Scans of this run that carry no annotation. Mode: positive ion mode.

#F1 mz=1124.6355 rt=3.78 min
342.1826 [8%],
344.1842 [10%],
455.2658 [9%],
472.2422 [11%],
583.3239 [38%],
584.3281 [14%],
653.4031 [8%],
781.4608 [49%],
782.4628 [23%],
783.4653 [6%],
926.4984 [100%],
927.5017 [52%],
928.5046 [15%],
1124.6354 [97%]

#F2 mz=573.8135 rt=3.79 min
70.0711 [16%],
72.0870 [13%],
116.0753 [7%],
171.1526 [64%],
199.1480 [19%],
217.1355 [9%],
245.1297 [7%],
344.1814 [8%],
425.2139 [17%],
426.2168 [51%],
426.7214 [13%],
474.7452 [100%],
475.2466 [48%],
475.7454 [16%]

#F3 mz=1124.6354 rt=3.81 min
342.1839 [9%],
344.1842 [10%],
455.2667 [10%],
472.2411 [11%],
583.3234 [37%],
584.3278 [12%],
653.4017 [8%],
781.4604 [48%],
782.4633 [22%],
827.4289 [6%],
926.4990 [100%],
927.5008 [48%],
928.5041 [15%],
1124.6355 [84%]

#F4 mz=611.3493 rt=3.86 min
70.0721 [15%],
120.0844 [8%],
169.1370 [13%],
197.1327 [32%],
217.1387 [8%],
245.1163 [100%],
246.1199 [11%],
296.1979 [30%],
342.1826 [17%],
395.2664 [15%],
455.2677 [16%],
492.3188 [11%],
583.3248 [18%],
584.3286 [10%]

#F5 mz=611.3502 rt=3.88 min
70.0717 [12%],
101.0755 [10%],
120.0845 [10%],
169.1368 [21%],
197.1315 [22%],
227.1029 [11%],
245.1160 [100%],
246.1163 [13%],
296.2009 [15%],
342.1827 [14%],
395.2657 [13%],
455.2677 [19%],
492.3188 [10%],
583.3314 [11%]

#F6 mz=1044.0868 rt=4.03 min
228.1391 [6%],
245.1171 [100%],
246.1183 [14%],
342.1821 [9%],
355.1646 [9%],
373.1759 [7%],
455.2662 [6%],
583.3242 [38%],
584.3228 [9%],
827.4281 [44%],
828.4318 [23%],
865.4829 [7%],
866.4826 [5%],
1032.6046 [9%]

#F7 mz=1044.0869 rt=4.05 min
200.1423 [6%],
245.1163 [100%],
246.1184 [16%],
355.1621 [7%],
373.1754 [8%],
455.2666 [9%],
472.2935 [8%],
583.3238 [36%],
584.3265 [10%],
638.3555 [6%],
827.4293 [30%],
828.4319 [15%],
829.4362 [6%],
1032.6097 [9%]

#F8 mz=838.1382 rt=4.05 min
226.1197 [10%],
245.1147 [100%],
246.1196 [15%],
247.1224 [8%],
340.1625 [17%],
342.1847 [18%],
427.2721 [9%],
453.2448 [13%],
455.2669 [14%],
583.3260 [41%],
584.3301 [22%],
653.3574 [20%],
654.3598 [10%],
827.4308 [18%]

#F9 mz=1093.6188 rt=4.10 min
199.1111 [12%],
227.1042 [18%],
229.1195 [7%],
344.1831 [100%],
345.1897 [21%],
455.2652 [8%],
472.2390 [7%],
583.3253 [28%],
584.3229 [11%],
682.3867 [7%],
865.4819 [8%],
926.4963 [42%],
927.4983 [17%],
1032.6038 [10%]

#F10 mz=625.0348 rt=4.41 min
540.0066 [10%],
622.0293 [100%],
623.0327 [19%]

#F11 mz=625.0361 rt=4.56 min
540.0069 [10%],
622.0292 [100%],
623.0322 [19%]

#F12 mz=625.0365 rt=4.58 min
477.9909 [4%],
540.0060 [11%],
622.0292 [100%],
623.0320 [18%]

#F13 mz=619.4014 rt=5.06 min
289.9449 [5%],
331.9565 [8%],
351.9617 [6%],
393.9717 [18%],
413.9775 [11%],
415.9730 [13%],
455.9900 [15%],
457.9848 [5%],
475.9941 [18%],
477.9900 [38%],
540.0063 [100%],
541.0082 [9%],
558.0169 [34%],
619.4018 [5%]

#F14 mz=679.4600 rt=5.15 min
679.3327 [2%],
679.4598 [100%]

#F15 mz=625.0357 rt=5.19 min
540.0067 [10%],
622.0294 [100%],
623.0323 [18%]

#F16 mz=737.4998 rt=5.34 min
737.5032 [100%]

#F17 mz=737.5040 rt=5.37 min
737.3076 [1%],
737.3544 [2%],
737.5023 [100%]

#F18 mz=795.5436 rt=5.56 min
795.5433 [100%]

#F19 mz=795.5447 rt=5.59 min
795.3647 [2%],
795.5437 [100%]

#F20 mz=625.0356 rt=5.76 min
540.0066 [10%],
622.0298 [100%],
623.0326 [19%]

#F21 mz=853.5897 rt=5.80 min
853.5861 [100%]

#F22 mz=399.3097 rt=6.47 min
115.9680 [14%],
117.9642 [5%],
133.9796 [8%],
399.3107 [100%]

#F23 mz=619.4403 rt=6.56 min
289.9466 [5%],
331.9558 [9%],
351.9609 [7%],
393.9721 [17%],
413.9788 [11%],
415.9742 [11%],
455.9892 [20%],
457.9856 [6%],
475.9957 [21%],
477.9901 [34%],
540.0072 [100%],
541.0114 [10%],
558.0182 [33%],
619.4411 [44%]

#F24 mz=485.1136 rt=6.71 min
89.0651 [21%],
133.0901 [27%],
224.0721 [25%],
225.0515 [27%],
301.0630 [28%],
485.1196 [100%]

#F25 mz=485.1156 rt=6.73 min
225.0553 [43%],
485.1149 [100%]

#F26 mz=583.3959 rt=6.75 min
123.1233 [3%],
368.3554 [17%],
369.3530 [3%],
558.0190 [11%],
583.3968 [100%]

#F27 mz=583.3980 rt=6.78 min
123.1231 [4%],
311.2961 [8%],
368.3559 [22%],
369.3602 [5%],
475.9835 [3%],
558.0145 [8%],
559.0252 [4%],
583.3934 [100%]

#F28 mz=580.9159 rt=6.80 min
311.3060 [28%],
368.3560 [100%],
369.3595 [16%]

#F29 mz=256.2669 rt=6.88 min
83.0901 [3%],
88.0805 [8%],
102.0961 [14%],
115.9678 [9%],
233.9041 [3%],
256.2668 [100%]

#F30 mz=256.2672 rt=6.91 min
88.0822 [6%],
102.0955 [10%],
130.1243 [3%],
144.1412 [2%],
166.9890 [2%],
256.2669 [100%]

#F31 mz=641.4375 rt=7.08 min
117.0953 [4%],
641.4372 [100%]

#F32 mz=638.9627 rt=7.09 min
117.0957 [100%],
175.1388 [60%],
233.1786 [76%],
389.2532 [37%],
637.3888 [37%]

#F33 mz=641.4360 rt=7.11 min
117.0964 [4%],
175.1383 [2%],
233.1771 [1%],
639.1558 [1%],
641.4377 [100%]

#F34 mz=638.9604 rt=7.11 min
99.0863 [31%],
117.0966 [83%],
175.1364 [100%],
233.1747 [49%],
313.1994 [36%],
371.2435 [36%],
389.2494 [50%],
505.3318 [32%]

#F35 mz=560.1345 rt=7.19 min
223.0666 [9%],
224.0670 [11%],
225.0413 [6%],
225.0630 [11%],
226.0623 [5%],
227.0442 [5%],
299.0657 [8%],
301.0633 [8%],
302.0637 [10%],
357.0700 [10%],
358.0726 [19%],
359.0673 [8%],
373.1039 [5%],
560.1359 [100%]

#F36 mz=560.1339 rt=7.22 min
224.0705 [12%],
225.0624 [9%],
226.0452 [9%],
300.0652 [8%],
301.0514 [13%],
302.0686 [9%],
356.0746 [11%],
357.0674 [20%],
358.0703 [18%],
359.0684 [9%],
560.1329 [100%]

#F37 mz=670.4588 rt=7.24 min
117.0940 [4%],
175.1382 [2%],
447.2989 [2%],
667.4544 [3%],
667.7921 [3%],
670.4584 [100%]

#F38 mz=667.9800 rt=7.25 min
117.0968 [100%],
175.1366 [81%],
186.1287 [24%],
233.1762 [45%],
291.2235 [39%],
389.2413 [23%]

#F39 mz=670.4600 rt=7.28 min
117.0963 [5%],
175.1343 [2%],
233.1803 [3%],
667.4511 [2%],
667.7939 [2%],
668.1280 [1%],
670.4595 [100%]

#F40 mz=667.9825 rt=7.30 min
117.0961 [100%],
175.1356 [63%],
186.1294 [35%],
233.1813 [29%],
389.2539 [34%],
429.2774 [26%],
505.3393 [25%],
621.4194 [44%]

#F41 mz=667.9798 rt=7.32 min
115.0825 [32%],
117.0959 [100%],
157.1069 [24%],
175.1376 [60%],
186.1289 [31%],
233.1817 [31%],
505.3423 [26%],
622.0239 [29%]

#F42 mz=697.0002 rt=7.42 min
117.0954 [100%],
175.1364 [90%],
233.1761 [32%],
563.3927 [21%]

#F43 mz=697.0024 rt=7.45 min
117.0957 [75%],
157.1064 [23%],
175.1369 [100%],
176.1379 [21%],
186.1288 [53%],
233.1776 [70%],
679.4608 [20%],
691.6503 [20%]

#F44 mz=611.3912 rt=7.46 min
87.0489 [16%],
588.3920 [10%],
609.3354 [6%],
611.3911 [100%]

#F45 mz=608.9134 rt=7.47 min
87.0497 [100%],
284.8183 [36%],
588.3866 [38%]

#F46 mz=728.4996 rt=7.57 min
117.0947 [8%],
175.1380 [5%],
233.1740 [4%],
728.4999 [100%]

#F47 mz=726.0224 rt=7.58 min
117.0954 [100%],
175.1371 [43%],
186.1266 [25%],
215.1498 [23%],
233.1797 [53%],
244.1713 [18%]

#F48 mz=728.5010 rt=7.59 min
117.0959 [5%],
175.1361 [4%],
186.1278 [1%],
233.1797 [3%],
313.2013 [1%],
331.2126 [1%],
389.2487 [1%],
545.3800 [1%],
728.4998 [100%]

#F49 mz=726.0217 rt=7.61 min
87.0494 [13%],
117.0960 [97%],
175.1361 [100%],
186.1276 [28%],
215.1480 [15%],
233.1781 [60%],
244.1709 [17%],
291.2217 [28%],
389.2505 [14%],
390.2571 [15%],
447.2927 [15%],
563.3700 [14%],
685.4371 [11%]

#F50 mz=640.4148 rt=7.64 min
87.0478 [5%],
637.1514 [13%],
638.1530 [7%],
640.4125 [100%]

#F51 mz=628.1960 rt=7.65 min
223.0673 [58%],
224.0679 [12%],
225.0473 [23%],
281.0549 [12%],
285.0122 [34%],
299.0647 [53%],
300.0655 [15%],
355.0725 [100%],
356.0736 [36%],
357.0700 [18%],
359.0308 [28%],
371.1037 [24%],
372.1036 [9%],
429.0901 [10%]

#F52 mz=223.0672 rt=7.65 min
73.0526 [10%],
91.0610 [7%],
116.9779 [8%],
151.0293 [7%],
169.0388 [11%],
178.9659 [6%],
191.0045 [40%],
207.0131 [6%],
207.0360 [44%],
208.0343 [7%],
209.0155 [100%],
210.0169 [18%],
211.0114 [7%],
214.9862 [6%]

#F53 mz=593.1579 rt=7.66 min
73.0528 [26%],
149.0496 [21%],
157.1276 [19%],
167.0585 [21%],
221.0883 [20%],
239.0989 [43%],
267.0049 [16%],
281.0544 [17%],
285.0128 [71%],
286.0144 [17%],
299.0654 [55%],
355.0717 [100%],
356.0733 [30%],
357.0660 [20%]

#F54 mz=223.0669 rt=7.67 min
169.0377 [15%],
191.0042 [41%],
194.9972 [12%],
196.9770 [10%],
207.0368 [42%],
208.0368 [9%],
209.0150 [100%],
210.0164 [29%]

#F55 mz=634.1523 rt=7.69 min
223.0648 [23%],
224.0684 [23%],
225.0655 [42%],
287.0112 [34%],
299.0637 [26%],
300.0676 [30%],
301.0631 [32%],
355.0674 [27%],
356.0735 [26%],
357.0699 [55%],
358.0723 [56%],
359.0595 [26%],
361.0253 [23%],
634.1478 [100%]

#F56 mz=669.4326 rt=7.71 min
82.9507 [3%],
87.0494 [9%],
216.7487 [3%],
227.1316 [3%],
397.2227 [3%],
483.3655 [3%],
622.0311 [4%],
667.4604 [3%],
667.7897 [5%],
669.4323 [100%]

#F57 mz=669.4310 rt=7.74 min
87.0497 [10%],
189.1148 [2%],
227.1310 [3%],
233.1783 [2%],
355.0737 [3%],
397.2265 [3%],
415.2389 [3%],
483.3756 [2%],
646.4344 [6%],
646.9312 [3%],
667.4615 [4%],
667.7909 [3%],
669.4337 [100%]

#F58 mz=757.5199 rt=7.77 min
115.0814 [1%],
117.0955 [7%],
157.1087 [1%],
175.1371 [5%],
176.1409 [1%],
186.1265 [4%],
215.1491 [2%],
233.1747 [2%],
255.1570 [1%],
291.2194 [2%],
755.5267 [1%],
757.5227 [100%]

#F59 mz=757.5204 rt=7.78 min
89.9624 [1%],
99.0835 [1%],
117.0956 [7%],
157.1092 [2%],
175.1357 [3%],
186.1294 [2%],
233.1730 [1%],
244.1698 [1%],
291.2187 [1%],
313.2018 [1%],
389.2517 [1%],
429.2836 [1%],
737.5002 [1%],
757.5204 [100%]

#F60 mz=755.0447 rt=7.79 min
117.0953 [100%],
157.1076 [14%],
175.1366 [87%],
186.1279 [28%],
215.1479 [20%],
233.1771 [51%],
244.1701 [17%],
291.2200 [13%],
429.2895 [14%],
447.2895 [18%],
710.3923 [22%],
711.3203 [15%],
711.3794 [47%],
712.3844 [27%]

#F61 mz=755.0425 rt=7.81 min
117.0948 [100%],
175.1371 [66%],
186.1285 [31%],
215.1479 [14%],
233.1788 [43%],
291.2199 [18%],
371.2400 [16%],
389.2546 [16%],
447.2877 [17%],
505.3384 [19%],
545.3655 [20%],
710.3879 [29%],
711.3788 [64%],
712.3906 [34%]

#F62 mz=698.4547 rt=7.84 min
87.0493 [12%],
203.1320 [6%],
261.1748 [3%],
675.4597 [6%],
698.4524 [100%]

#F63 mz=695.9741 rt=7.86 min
87.0488 [100%],
200.1254 [20%],
675.4433 [22%],
693.4730 [23%]

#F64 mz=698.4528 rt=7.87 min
87.0498 [9%],
203.1322 [2%],
355.0717 [3%],
675.4420 [5%],
675.9491 [3%],
676.4517 [2%],
698.4535 [100%]

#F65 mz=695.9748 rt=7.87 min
87.0499 [100%],
175.1388 [30%],
203.1317 [21%],
261.1788 [14%],
417.2478 [16%],
675.4484 [22%],
694.4730 [14%]

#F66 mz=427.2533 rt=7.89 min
179.0049 [34%],
180.9837 [43%],
194.9997 [59%],
196.9785 [24%],
197.0145 [96%],
198.9946 [53%],
213.0103 [87%],
214.9905 [54%],
229.0034 [74%],
233.0013 [29%],
247.0169 [28%],
265.0767 [58%],
281.0715 [36%],
427.2535 [100%]

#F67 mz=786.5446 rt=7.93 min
117.0966 [12%],
157.1305 [3%],
175.1383 [7%],
186.1258 [4%],
233.1769 [3%],
786.5421 [100%]

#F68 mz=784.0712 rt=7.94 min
117.0956 [51%],
175.1386 [100%],
186.1265 [28%],
215.1499 [17%],
233.1803 [33%],
244.1694 [14%],
284.8155 [14%],
389.2555 [13%],
661.4446 [15%]

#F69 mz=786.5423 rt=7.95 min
81.0366 [1%],
117.0955 [6%],
157.1077 [1%],
175.1377 [3%],
186.1274 [2%],
215.1461 [1%],
233.1793 [3%],
313.2015 [2%],
661.4505 [1%],
783.5363 [1%],
786.5428 [100%]

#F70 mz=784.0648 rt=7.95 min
117.0958 [100%],
175.1392 [77%],
176.1399 [18%],
186.1276 [32%],
233.1797 [52%],
244.1709 [21%],
255.1644 [18%],
284.8127 [17%],
291.2222 [28%]

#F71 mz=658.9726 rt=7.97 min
157.1255 [100%],
158.1328 [12%]

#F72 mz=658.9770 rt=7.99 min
87.0512 [44%],
136.0663 [100%],
157.1263 [89%]

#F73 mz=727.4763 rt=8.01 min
87.0492 [8%],
203.1333 [5%],
704.4687 [2%],
704.9675 [2%],
727.4734 [100%]

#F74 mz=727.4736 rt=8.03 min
87.0499 [7%],
727.4747 [100%]

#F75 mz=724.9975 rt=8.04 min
87.0513 [100%],
417.2499 [46%],
704.4656 [60%],
704.9724 [50%]

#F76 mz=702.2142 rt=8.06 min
223.0668 [48%],
225.0459 [16%],
281.0537 [10%],
285.0132 [24%],
297.0849 [12%],
299.0643 [51%],
300.0655 [18%],
355.0724 [100%],
356.0726 [38%],
357.0700 [19%],
359.0299 [42%],
360.0300 [12%],
371.1032 [32%],
429.0906 [25%]

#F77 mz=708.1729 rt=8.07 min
223.0669 [28%],
224.0684 [16%],
225.0625 [17%],
299.0648 [23%],
300.0660 [18%],
301.0602 [18%],
355.0710 [24%],
356.0708 [31%],
357.0699 [54%],
358.0706 [35%],
361.0289 [22%],
362.0285 [20%],
373.0978 [18%],
708.1702 [100%]

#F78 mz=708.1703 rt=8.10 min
223.0657 [45%],
225.0630 [30%],
299.0656 [37%],
300.0664 [30%],
301.0629 [42%],
355.0731 [44%],
356.0744 [47%],
357.0702 [66%],
358.0699 [41%],
360.0325 [23%],
361.0310 [36%],
362.0298 [21%],
432.0936 [22%],
708.1702 [100%]

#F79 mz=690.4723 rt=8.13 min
99.0855 [3%],
157.1266 [7%],
190.9062 [7%],
686.8063 [14%],
687.1372 [21%],
687.4734 [13%],
687.8079 [6%],
688.1410 [4%],
690.4736 [100%]

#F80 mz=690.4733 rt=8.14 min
99.0835 [2%],
115.0797 [3%],
157.1268 [6%],
190.9059 [3%],
215.1671 [2%],
686.8173 [7%],
687.1427 [10%],
687.4758 [12%],
687.8093 [6%],
688.1501 [2%],
690.4740 [100%]

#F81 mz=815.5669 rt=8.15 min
117.0959 [9%],
175.1383 [6%],
186.1286 [6%],
233.1769 [2%],
291.2190 [2%],
505.3350 [2%],
719.4893 [1%],
815.5626 [100%]

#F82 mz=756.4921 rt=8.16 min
87.0507 [5%],
117.0943 [3%],
319.2155 [2%],
733.4924 [4%],
733.9955 [2%],
756.4964 [100%]

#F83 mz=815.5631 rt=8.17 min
99.0839 [1%],
117.0969 [9%],
175.1373 [7%],
186.1268 [3%],
215.1512 [2%],
233.1780 [3%],
255.1555 [1%],
273.1876 [1%],
291.2184 [2%],
313.1991 [2%],
429.2827 [2%],
815.5626 [100%]

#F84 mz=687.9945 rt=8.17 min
157.1268 [100%],
177.1258 [30%],
190.9046 [64%],
355.0742 [43%],
357.0710 [40%],
371.0972 [25%],
371.2455 [23%],
447.2966 [25%],
686.1163 [33%]

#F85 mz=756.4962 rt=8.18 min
87.0501 [11%],
117.0944 [3%],
319.2137 [3%],
733.4949 [3%],
756.4971 [100%]

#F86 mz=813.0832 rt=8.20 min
117.0969 [81%],
157.1076 [22%],
175.1357 [95%],
186.1285 [100%],
215.1473 [31%],
233.1768 [55%],
273.1920 [23%],
291.2258 [29%]

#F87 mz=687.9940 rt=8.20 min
117.0946 [77%],
157.1265 [100%],
190.9061 [59%],
686.4716 [41%]

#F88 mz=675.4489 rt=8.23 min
157.1256 [7%],
175.1405 [8%],
675.4523 [100%]

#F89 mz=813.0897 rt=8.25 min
117.0955 [93%],
175.1347 [100%],
186.1306 [55%],
233.1750 [76%]

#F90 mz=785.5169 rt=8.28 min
87.0496 [17%],
785.5159 [100%]

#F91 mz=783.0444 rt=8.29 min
87.0491 [100%],
117.0957 [27%],
145.0862 [35%],
203.1326 [35%]

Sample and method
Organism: Staphylococcus aureus
Instrument: maXis
Preparation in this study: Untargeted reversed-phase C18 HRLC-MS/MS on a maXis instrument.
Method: RP-C18 untargeted HRLC-MS/MS, maXis
Medium: CA-MHB
Title: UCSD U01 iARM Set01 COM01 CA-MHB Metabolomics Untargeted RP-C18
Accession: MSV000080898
